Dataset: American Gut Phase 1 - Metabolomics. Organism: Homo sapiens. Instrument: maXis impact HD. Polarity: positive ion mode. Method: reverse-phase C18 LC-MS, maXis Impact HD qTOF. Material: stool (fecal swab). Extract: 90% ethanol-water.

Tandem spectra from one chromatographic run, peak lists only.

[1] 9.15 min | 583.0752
117.0891(14)
133.0854(9)
175.1306(15)
186.1220(12)
214.1372(13)
283.2653(8)
310.3072(7)
345.2288(7)
558.0182(7)
579.4001(7)
580.3885(100)
580.8881(83)
581.3915(59)
581.5396(8)

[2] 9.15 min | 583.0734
117.0912(11)
164.9588(8)
175.1343(8)
186.1242(22)
229.1987(8)
280.2593(9)
283.2670(9)
371.2407(10)
389.2437(9)
580.1360(11)
580.3883(79)
580.5541(10)
580.8920(100)
581.3881(43)

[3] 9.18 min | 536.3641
198.9094(27)
223.1171(11)
227.2015(25)
233.8623(14)
255.2267(12)
281.2913(13)
282.2791(100)
299.3020(24)
315.1906(12)
499.2880(13)
517.2656(11)
520.5826(13)
534.4732(14)
536.3566(63)

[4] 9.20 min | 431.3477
98.9838(100)
161.0623(4)
165.0595(6)
165.0905(5)
167.0680(15)
177.0956(5)
191.1161(5)
194.0972(4)
203.1422(5)
267.1654(12)
428.3726(6)
429.2816(13)
429.3577(11)
431.3520(40)

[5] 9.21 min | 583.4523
81.0300(4)
87.0437(3)
117.0898(7)
175.1344(10)
186.1201(6)
215.1480(4)
247.1607(4)
282.2865(4)
310.0246(4)
580.4474(3)
580.5481(4)
580.8965(4)
581.4391(100)
583.4537(55)

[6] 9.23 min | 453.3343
98.9835(47)
99.9882(5)
187.0371(100)
188.0365(17)
199.1730(5)
205.0468(7)
259.2149(5)
267.1731(10)
309.3337(7)
310.3031(5)
396.0771(7)
438.4307(6)
450.1831(5)
453.3308(68)

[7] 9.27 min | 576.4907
85.1010(8)
171.1351(6)
189.0788(4)
199.1682(6)
214.1417(5)
227.1977(100)
228.2058(24)
235.1604(5)
255.2277(4)
277.9257(6)
283.2600(7)
367.3581(7)
574.3668(6)
576.4926(14)

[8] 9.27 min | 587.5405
87.0445(7)
117.0878(7)
146.1120(8)
175.1298(15)
309.1968(8)
313.2944(8)
351.2243(7)
393.2404(6)
514.3505(8)
532.5513(6)
565.3958(6)
584.4600(12)
585.4395(11)
587.5480(100)

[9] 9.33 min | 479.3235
87.0429(5)
98.9834(100)
190.8974(5)
267.1762(5)
287.1562(5)
299.2731(4)
365.1532(6)
417.0198(4)
421.0726(4)
435.3640(23)
436.9872(4)
459.2683(5)
463.2575(5)
476.7461(5)

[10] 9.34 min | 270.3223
227.1710(96)
242.2500(100)

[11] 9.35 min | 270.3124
248.8845(5)
266.3251(3)
270.3142(100)

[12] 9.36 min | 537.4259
133.0748(17)
185.1301(17)
198.9072(51)
266.9924(17)
281.2882(16)
282.2764(100)
283.2878(50)
299.2714(15)
299.3011(26)
311.2904(29)
365.0950(16)
479.3029(17)
497.2607(23)
535.2766(18)

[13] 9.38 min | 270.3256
85.1007(93)
97.0644(100)
159.0734(79)
168.0666(97)
252.0624(66)

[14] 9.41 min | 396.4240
80.9473(10)
101.0809(7)
128.1496(10)
132.0494(8)
133.1014(14)
172.1705(6)
195.1195(6)
214.2581(13)
218.0843(8)
299.1622(7)
353.1431(5)
393.0881(9)
394.2154(8)
396.4232(100)

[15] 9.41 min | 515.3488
85.0974(11)
89.0586(9)
133.0853(6)
168.9251(8)
176.9538(8)
256.2595(9)
269.1280(7)
289.1539(5)
309.1587(13)
473.3198(6)
512.4944(23)
512.5683(5)
513.5179(6)
515.3540(100)

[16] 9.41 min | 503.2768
160.9516(9)
170.9300(10)
175.1344(6)
399.2297(7)
448.0989(7)
455.0365(6)
457.1018(7)
457.2677(7)
458.2673(5)
459.2162(5)
484.3389(7)
500.3286(6)
501.3666(11)
503.2811(100)

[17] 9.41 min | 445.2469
165.0908(12)
181.1162(24)
272.1148(22)
338.2446(13)
339.9077(18)
353.1866(14)
399.2340(19)
400.2287(12)
407.3213(12)
427.3526(14)
429.2332(16)
443.2962(43)
443.3325(100)

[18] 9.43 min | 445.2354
139.0717(5)
149.0436(7)
152.1516(8)
311.2943(8)
313.8571(11)
355.9949(8)
428.0395(7)
443.2936(26)
443.3319(70)
445.2405(100)

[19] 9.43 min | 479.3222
80.9462(6)
81.0687(8)
85.1007(11)
98.9844(100)
116.9942(8)
117.0925(7)
133.0838(7)
140.0701(7)
267.1774(8)
311.1409(16)
311.2829(6)
435.3751(7)
436.3687(7)
479.3228(68)

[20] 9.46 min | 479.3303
81.0723(5)
98.9840(100)
124.9390(7)
190.9006(6)
257.2674(5)
267.1726(12)
267.2133(6)
311.1371(13)
312.2944(6)
396.7154(5)
435.3560(13)
455.1653(5)
459.4334(5)
479.3248(83)

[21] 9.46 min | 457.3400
87.0393(5)
163.1472(8)
207.1378(6)
270.2509(8)
324.2886(5)
454.3957(7)
455.3161(11)
457.3452(100)

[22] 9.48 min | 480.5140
98.9857(52)
118.9981(8)
124.9380(9)
149.1329(10)
227.1953(9)
242.2565(8)
269.1513(8)
275.2676(8)
311.1334(17)
436.3758(10)
451.7524(16)
466.3676(10)
477.3929(12)
480.5172(100)

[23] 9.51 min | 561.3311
81.0307(10)
117.0901(15)
121.1012(11)
125.0837(11)
183.1451(14)
257.1511(11)
282.2819(49)
310.3103(72)
354.2257(10)
515.3197(29)
557.7159(12)
559.3851(100)
559.5136(12)
561.3243(95)

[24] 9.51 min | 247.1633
80.9456(3)
124.0864(100)
125.0882(8)
126.0896(4)
148.0902(22)
189.1181(5)
190.1171(4)
206.1415(16)
207.1340(5)
230.1499(6)
247.1655(11)

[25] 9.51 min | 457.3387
90.9697(4)
120.9596(6)
165.0895(5)
185.1346(4)
192.8999(5)
237.1516(7)
289.1536(4)
405.3224(5)
411.2534(6)
454.1877(4)
454.3044(5)
455.1572(4)
455.3359(17)
457.3419(100)

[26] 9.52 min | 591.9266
101.1009(26)
173.1240(24)
214.1957(28)
255.2319(65)
283.2638(96)
310.3087(100)
327.3387(46)
529.2861(25)
556.4843(25)
575.5679(25)
588.5522(57)
589.3553(47)
589.7427(32)
590.3591(75)

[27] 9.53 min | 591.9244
227.1995(45)
233.1743(24)
236.1533(25)
239.2395(30)
255.2302(28)
279.1749(32)
283.2627(100)
284.2549(26)
327.3281(37)
588.4012(32)
588.5544(60)
588.7827(24)
589.4235(48)
591.9217(46)

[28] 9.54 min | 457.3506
80.9548(79)
98.9838(44)
119.9572(56)
137.0082(49)
165.0884(100)
187.0681(63)
289.1475(56)
290.1626(51)
308.1175(51)
434.1194(58)
455.3589(60)

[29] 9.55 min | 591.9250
89.0598(24)
227.1986(89)
228.2020(46)
235.0958(23)
255.2314(100)
283.2705(48)
284.2654(44)
310.3101(34)
311.2950(30)
359.7520(21)
589.3477(43)
589.3941(61)
589.5496(21)
591.9318(47)

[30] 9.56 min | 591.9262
95.0836(30)
227.2037(60)
228.2079(24)
255.2284(43)
264.2789(21)
283.2616(100)
310.3143(32)
311.1926(21)
453.2326(19)
588.5458(39)
588.8908(22)
589.3577(38)
589.4166(29)
591.9260(50)

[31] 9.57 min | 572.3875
157.1319(12)
227.1976(20)
228.1985(10)
255.2310(17)
256.2404(12)
283.2604(15)
284.2635(12)
418.7865(12)
554.4704(15)
569.3176(16)
570.4144(28)
570.4566(18)
570.5426(12)
572.3902(100)

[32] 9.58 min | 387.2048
89.0601(46)
119.0842(30)
283.1565(31)
297.1335(24)
299.1420(33)
341.1956(76)
342.1978(46)
343.1213(29)
344.2628(37)
371.2242(59)
385.1236(27)
385.2511(100)
385.2958(50)

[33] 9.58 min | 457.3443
120.9641(4)
165.0986(10)
188.9019(5)
190.8849(7)
191.8991(6)
203.1061(4)
249.1825(6)
289.1486(5)
389.2448(6)
415.2185(7)
434.8755(4)
455.1754(4)
455.3252(14)
457.3427(100)

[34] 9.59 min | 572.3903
131.0711(9)
155.1039(6)
227.2006(15)
265.1985(6)
266.3013(10)
323.2142(10)
490.3687(8)
527.3539(7)
552.5275(11)
569.3185(16)
569.3827(7)
570.4185(27)
570.5491(27)
572.3890(100)

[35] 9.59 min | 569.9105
86.0937(41)
89.0546(40)
133.0675(40)
133.0878(41)
151.1472(49)
186.1151(55)
227.1991(91)
255.2369(56)
283.2601(100)
312.3177(56)
552.5415(45)
566.5597(68)
568.3208(86)
568.4094(76)

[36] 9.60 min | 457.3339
155.0245(100)
171.0141(67)
228.0861(53)
248.8602(72)
274.1078(72)
288.1609(40)
295.0515(93)
311.2930(60)
382.8564(100)
395.1629(49)
441.3845(44)
455.2010(40)
455.3988(42)

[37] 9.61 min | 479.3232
87.0418(4)
98.9836(39)
124.9374(9)
133.1038(4)
143.0128(5)
159.0783(4)
221.1356(4)
227.2012(4)
267.1739(13)
311.1396(10)
364.1504(5)
419.6811(6)
435.3599(14)
479.3276(100)

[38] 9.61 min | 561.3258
124.0877(26)
144.1026(7)
163.1528(12)
169.0363(7)
248.1478(8)
282.2733(14)
310.3135(10)
311.2926(7)
363.2935(7)
516.3349(14)
559.3790(100)
559.4420(10)
559.5195(30)
561.3302(84)

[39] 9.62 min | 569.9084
133.0605(42)
169.1002(48)
187.1125(54)
203.1301(37)
227.1952(62)
228.2010(71)
284.2596(43)
312.1901(38)
386.0555(52)
548.5305(43)
552.5315(100)
553.3677(53)
566.5615(38)
567.5076(39)

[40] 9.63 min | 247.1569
124.0869(100)
125.0888(7)
165.1146(14)
189.1098(5)
206.1351(6)
207.0787(9)
245.0965(8)

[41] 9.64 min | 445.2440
85.0270(28)
97.0988(21)
163.1064(29)
269.1646(22)
323.0036(26)
341.1729(24)
399.2350(83)
427.3524(30)
429.0558(25)
440.3458(21)
442.8377(23)
443.2362(25)
443.2975(93)
443.3305(100)

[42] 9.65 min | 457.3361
87.0477(9)
100.9800(7)
137.0103(11)
171.0107(6)
201.0722(4)
223.1127(5)
306.8397(6)
412.2705(5)
455.3372(7)
455.6572(4)
457.3393(100)

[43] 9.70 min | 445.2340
119.0136(15)
208.0236(15)
231.0887(25)
240.1494(17)
276.0980(27)
284.1275(33)
293.9785(17)
399.2208(60)
427.3483(19)
428.0642(25)
442.4208(21)
443.2598(16)
443.2997(41)
443.3276(100)

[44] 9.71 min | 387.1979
97.0998(6)
113.0545(7)
122.0686(7)
170.0799(9)
283.1716(9)
367.3389(6)
369.2150(10)
371.2349(10)
385.2578(42)
387.1989(100)

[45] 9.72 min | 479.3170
87.0569(10)
89.0554(10)
98.9825(100)
124.9390(23)
137.1287(15)
252.0497(12)
267.1727(23)
302.7234(15)
311.1294(30)
345.4121(12)
433.3394(10)
435.3494(22)
436.3528(23)
476.9749(10)

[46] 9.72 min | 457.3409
125.0579(7)
178.1184(8)
195.0951(8)
210.0513(6)
217.1057(5)
275.1095(6)
315.1921(7)
381.7545(7)
454.4512(4)
455.3298(5)
455.3861(9)
457.3445(100)

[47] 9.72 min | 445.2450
98.0366(5)
139.0795(5)
140.0455(4)
145.0701(4)
158.1253(5)
172.1051(3)
192.1623(5)
226.1023(5)
237.1429(4)
387.2075(3)
425.3506(3)
443.2934(13)
443.3363(12)
445.2393(100)

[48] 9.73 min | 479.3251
98.9830(37)
116.9916(4)
124.9275(7)
229.2351(4)
268.1706(3)
307.0173(3)
311.1349(8)
375.3206(4)
400.9738(5)
418.2751(3)
427.9183(3)
436.3589(9)
459.2733(4)
479.3234(100)

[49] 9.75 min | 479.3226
98.9829(31)
116.9938(5)
124.9341(6)
127.0748(4)
133.0843(4)
179.0647(4)
227.1452(5)
257.2732(4)
258.2691(3)
268.1832(4)
270.1817(4)
287.2697(5)
292.2255(4)
479.3217(100)

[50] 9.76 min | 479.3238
98.9846(19)
124.9358(9)
226.1102(4)
267.1678(8)
267.1945(4)
271.2035(3)
311.1326(7)
311.2086(4)
351.1168(2)
383.2823(4)
435.3574(7)
443.4262(3)
477.2791(3)
479.3211(100)

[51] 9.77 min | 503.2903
127.0751(6)
132.1046(7)
175.1348(6)
181.9890(7)
233.1312(7)
235.0667(8)
240.2793(7)
266.2470(7)
399.0610(9)
417.9694(7)
457.2785(21)
501.3433(6)
501.4610(8)
503.2843(100)

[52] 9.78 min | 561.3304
103.0364(7)
124.0868(29)
180.1101(7)
227.2033(26)
255.2327(28)
256.2291(11)
283.2618(10)
389.2506(6)
396.3986(8)
457.2812(8)
515.2962(12)
559.3792(77)
559.5192(32)
561.3259(100)

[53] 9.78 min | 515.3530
89.0560(11)
95.0490(7)
183.1713(8)
197.0113(8)
198.0009(7)
256.2658(6)
283.2596(10)
387.1150(7)
511.3699(9)
512.4995(11)
513.2828(7)
513.3515(7)
513.5110(11)
515.3571(100)

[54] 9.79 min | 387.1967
114.0886(5)
133.0840(10)
179.0799(7)
198.0905(5)
283.1540(5)
308.1931(5)
322.3250(4)
343.2160(6)
353.1779(4)
371.2196(7)
385.1714(5)
385.2564(10)
387.2000(100)

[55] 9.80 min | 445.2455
123.1187(7)
289.2054(5)
297.1721(4)
341.2041(6)
361.1670(4)
399.2318(12)
400.2377(5)
401.1797(6)
401.3282(5)
428.2170(4)
443.2574(6)
443.3274(36)
445.2425(100)

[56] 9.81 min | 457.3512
98.9849(65)
152.9986(51)
197.0864(35)
270.2463(49)
317.2080(39)
399.2397(47)
400.3265(41)
411.2730(47)
455.0136(49)
455.1548(33)
455.3371(100)

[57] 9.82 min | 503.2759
101.0673(26)
266.2476(18)
353.2192(27)
387.2696(32)
391.0453(26)
399.2455(27)
457.2753(100)
459.3526(44)
466.2812(28)
500.3683(36)
501.1604(20)
501.2805(30)
501.3413(49)
501.3765(63)

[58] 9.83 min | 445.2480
165.0933(52)
175.1127(79)
204.9979(57)
275.1141(76)
288.1539(57)
288.2751(64)
341.1969(100)
353.2324(59)
372.2447(74)
398.1564(59)
399.2158(55)
443.2469(59)
443.2787(59)
443.3322(83)

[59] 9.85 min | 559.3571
85.0996(37)
87.0427(100)
124.0851(27)
177.1208(41)
223.0915(32)
341.1317(28)
414.9984(31)
436.3794(30)
457.2968(32)
515.3196(99)
516.3969(39)
541.4012(30)
557.3737(90)
557.4507(43)

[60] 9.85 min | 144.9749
121.9656(100)
123.9643(5)
131.9596(32)

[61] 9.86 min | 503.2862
80.9465(5)
134.9986(6)
204.9810(4)
216.9234(4)
217.0572(6)
365.0074(4)
399.2297(5)
412.2995(8)
433.0075(5)
437.2080(13)
438.2139(7)
457.2685(9)
501.3300(13)
503.2826(100)

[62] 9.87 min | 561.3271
87.0424(4)
124.0820(4)
185.1154(5)
217.1225(5)
242.2827(4)
282.2749(4)
411.2741(5)
459.3067(5)
515.3217(8)
518.9810(3)
559.3066(6)
559.3831(91)
559.5170(21)
561.3232(100)

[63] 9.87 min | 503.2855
121.9682(7)
165.9245(10)
206.8929(7)
375.1752(6)
457.2698(26)
480.7649(5)
486.0399(6)
501.2035(5)
501.3033(22)
501.3597(12)
503.2813(100)

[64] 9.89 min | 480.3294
98.9839(38)
124.9380(45)
227.1798(16)
255.2278(11)
267.1695(10)
311.1325(29)
329.1869(10)
343.0374(9)
359.2153(17)
374.8828(15)
421.2264(12)
437.2755(12)
465.3874(12)
480.3286(100)

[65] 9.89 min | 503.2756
87.0450(92)
213.1988(74)
225.0438(55)
241.1028(87)
247.1692(100)
320.8622(58)
344.9814(50)
353.2337(71)
362.9406(42)
369.1379(42)
433.2251(74)
501.3483(87)

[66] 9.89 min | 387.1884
89.0600(73)
255.2262(39)
272.2435(57)
328.9575(43)
341.1900(45)
342.1935(73)
357.2769(33)
385.2558(100)
385.2934(65)

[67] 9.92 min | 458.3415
137.0093(26)
194.0863(20)
223.0813(21)
289.1444(27)
369.2287(16)
410.0608(15)
411.2689(19)
456.3405(34)
458.3468(100)

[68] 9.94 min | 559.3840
87.0420(26)
168.0720(10)
203.1271(7)
401.2086(8)
411.2612(11)
457.2947(8)
469.4449(8)
516.3165(9)
556.3735(34)
556.4677(8)
557.3769(27)
557.4214(15)
557.8351(11)
559.3823(100)

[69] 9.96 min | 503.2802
88.0502(14)
237.1427(5)
295.0448(8)
318.9734(7)
353.2271(6)
357.1929(7)
407.1875(8)
441.2841(8)
445.3158(6)
457.2820(18)
459.3704(11)
498.1674(10)
501.3109(27)
503.2831(100)

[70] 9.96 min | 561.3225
89.0424(6)
175.0334(6)
219.1913(8)
239.1484(6)
246.8933(6)
282.2698(16)
283.2770(6)
290.2894(6)
310.3057(9)
515.3163(18)
548.5831(6)
559.3783(100)
559.5105(19)
561.3228(89)

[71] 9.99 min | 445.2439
82.9447(4)
140.0464(4)
140.9688(5)
204.9848(4)
321.0534(6)
388.2415(3)
391.1873(6)
399.2357(15)
400.2295(6)
429.3286(4)
440.9587(5)
443.2945(14)
443.3254(19)
445.2404(100)

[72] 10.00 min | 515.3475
104.9925(5)
171.1372(7)
174.9775(9)
175.1492(8)
177.0589(10)
347.1661(6)
349.1850(6)
385.2167(7)
436.2545(6)
479.3216(5)
512.4948(12)
513.3796(6)
513.5004(13)
515.3547(100)

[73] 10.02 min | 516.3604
258.0641(16)
273.9817(18)
411.2733(22)
427.2693(17)
456.2541(28)
469.3121(31)
479.1919(16)
479.3256(100)
513.3043(32)
513.3359(39)
513.5087(58)
516.3536(83)

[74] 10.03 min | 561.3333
83.0859(7)
85.0704(7)
130.0944(7)
153.1410(8)
310.2585(6)
310.3123(7)
355.2144(6)
437.1383(6)
515.3312(15)
541.3956(8)
546.5190(11)
557.8630(6)
559.3835(100)
559.5195(24)

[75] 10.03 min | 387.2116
133.0825(16)
222.0726(14)
324.3501(9)
330.1760(18)
341.1879(28)
342.2003(9)
373.2321(11)
385.2579(100)
385.2931(34)

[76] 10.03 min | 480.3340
98.9834(16)
124.9347(14)
175.0356(21)
203.1184(13)
223.0853(13)
240.9617(17)
283.1839(19)
284.2924(13)
311.1386(100)
312.1384(16)
344.2267(15)
359.2171(21)
445.9265(16)
478.3016(13)

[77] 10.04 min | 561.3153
140.0667(7)
157.1208(7)
183.0647(7)
223.0924(6)
490.9868(6)
515.3421(17)
515.5723(6)
516.9085(7)
558.3870(6)
559.0521(7)
559.3257(15)
559.3781(100)
559.5140(41)
559.6576(6)

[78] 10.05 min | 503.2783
116.9752(4)
182.9321(4)
399.2232(5)
411.2763(5)
437.1885(5)
438.2077(3)
445.2282(3)
455.1754(5)
457.2769(5)
500.5618(3)
501.2873(7)
501.3402(11)
501.3933(4)
503.2816(100)

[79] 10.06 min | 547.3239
185.8959(10)
195.1296(16)
264.2020(9)
311.2967(8)
382.2689(7)
427.3027(8)
479.3242(100)
480.3386(18)
481.2710(16)
493.1696(8)
535.5986(10)
544.3928(9)
545.3817(14)
545.5101(14)

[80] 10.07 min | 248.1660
80.9281(3)
124.0859(100)
125.0882(8)
148.0880(13)
165.1136(7)
206.1334(3)
206.8923(3)
230.1370(4)
232.1664(3)
248.1663(3)

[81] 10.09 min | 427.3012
99.1247(5)
190.9132(12)
194.9428(11)
306.2383(11)
320.3058(7)
385.2057(5)
386.9756(8)
411.2406(7)
420.2294(5)
424.3851(5)
424.4461(6)
427.3012(100)

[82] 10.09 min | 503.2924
132.9875(51)
230.1264(70)
240.8863(55)
312.3027(43)
367.9558(43)
395.2107(36)
399.2361(55)
400.2331(47)
419.1756(40)
432.4679(51)
437.2058(100)
474.3298(40)
501.2881(94)
501.3438(83)

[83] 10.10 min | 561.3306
124.0903(6)
126.0702(6)
337.2353(6)
429.2733(6)
437.1955(9)
469.3221(8)
480.3351(8)
515.3180(7)
537.8969(7)
558.9093(6)
559.3797(100)
559.4711(10)
559.5210(49)
561.3224(89)

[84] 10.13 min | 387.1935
123.1138(8)
168.0583(6)
230.0001(12)
246.8664(6)
283.1473(12)
340.1479(9)
341.1405(7)
341.1930(8)
385.2568(56)
387.1961(100)

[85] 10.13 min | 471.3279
175.0413(13)
278.0838(9)
283.1789(9)
284.1697(7)
284.8805(8)
302.9725(9)
344.2200(9)
416.7363(8)
425.3187(8)
426.9718(8)
468.2972(9)
468.4091(8)
469.3345(12)
471.3294(100)

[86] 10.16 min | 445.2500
148.9373(37)
236.0655(31)
272.9741(37)
299.1622(32)
338.2206(31)
341.1880(41)
399.0959(30)
399.2328(53)
400.2555(26)
401.2953(32)
430.1462(28)
443.1899(26)
443.2983(100)
443.3365(74)

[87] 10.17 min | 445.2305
106.9508(17)
165.0758(17)
191.0951(27)
199.0780(20)
205.1955(17)
206.9013(31)
236.0846(24)
248.1971(19)
277.0652(23)
285.1284(17)
357.1858(18)
399.2333(46)
400.2384(23)
443.3116(100)

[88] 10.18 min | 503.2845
95.0415(8)
149.1322(5)
153.0885(6)
220.1523(7)
399.2437(9)
457.2740(17)
458.2745(8)
462.9861(8)
489.4583(6)
499.3685(7)
501.2836(6)
501.3338(9)
501.3710(6)
503.2792(100)

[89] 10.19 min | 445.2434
216.9228(7)
227.2025(7)
260.8911(8)
323.2005(10)
341.1914(26)
365.1458(7)
379.0041(7)
399.1770(10)
399.2126(18)
399.2377(24)
400.2415(10)
443.3019(18)
443.3260(23)
445.2438(100)

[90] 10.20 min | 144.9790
121.9652(100)
122.9695(2)
131.9599(24)
144.9823(27)

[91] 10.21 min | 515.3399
114.1245(41)
133.0865(80)
177.1657(100)
199.1714(61)
254.9802(48)
256.9463(36)
283.2651(36)
284.2680(91)
469.3339(59)
470.3712(52)
471.2960(48)
477.2414(70)
512.5083(91)
513.3696(68)
